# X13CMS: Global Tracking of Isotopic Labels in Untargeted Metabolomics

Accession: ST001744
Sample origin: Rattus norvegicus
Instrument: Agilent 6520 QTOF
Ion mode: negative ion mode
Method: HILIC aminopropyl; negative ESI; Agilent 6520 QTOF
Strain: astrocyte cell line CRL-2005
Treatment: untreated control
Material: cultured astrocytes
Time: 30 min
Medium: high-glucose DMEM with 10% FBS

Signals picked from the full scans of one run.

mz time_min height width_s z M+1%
806.887 19.03 2.5e3 6 - -
375.924 19.03 2.3e3 50 - -
600.842 19.03 2.2e3 8 - -
531.028 19.04 7.1e3 83 - -
258.011 19.04 5.4e3 79 - -
397.971 19.04 4.4e3 78 - -
216.050 19.06 2.4e3 11 - -
564.929 19.07 3.7e3 25 - -
186.037 19.07 3.5e3 33 - -
543.983 19.07 2.3e3 37 - -
315.110 19.09 2.3e3 20 - -
846.852 19.09 2.2e3 6 - -
766.862 19.09 2.2e3 22 - -
646.938 19.10 3.8e3 56 - -
317.965 19.10 2.9e3 32 - -
519.940 19.10 2.9e3 51 - -
705.963 19.10 2.6e3 11 - -
460.908 19.10 2.4e3 13 - -
133.980 19.12 7.7e3 54 - -
165.970 19.12 5.3e3 38 - -
315.969 19.12 3.6e3 70 - -
590.985 19.12 3.5e3 89 - -
659.890 19.12 2.3e3 8 - -
257.074 19.14 8.9e3 38 - -
276.061 19.14 5.4e3 23 - -
301.096 19.14 2.9e3 26 - -
371.143 19.14 2.5e3 19 - -
120.054 19.14 2.5e3 24 - -
329.902 19.14 2.1e3 34 - -
344.058 19.15 2.7e3 9 - -
214.039 19.15 2.4e3 11 - -
325.123 19.17 8.3e3 21 - -
288.077 19.17 4.0e3 14 - -
269.086 19.17 3.5e3 27 - -
357.132 19.18 6.5e3 21 - -
331.124 19.18 5.7e3 9 - -
304.132 19.18 5.5e3 20 - -
344.135 19.18 4.7e3 25 - -
533.026 19.18 3.1e3 38 - -
461.985 19.18 2.7e3 78 - -
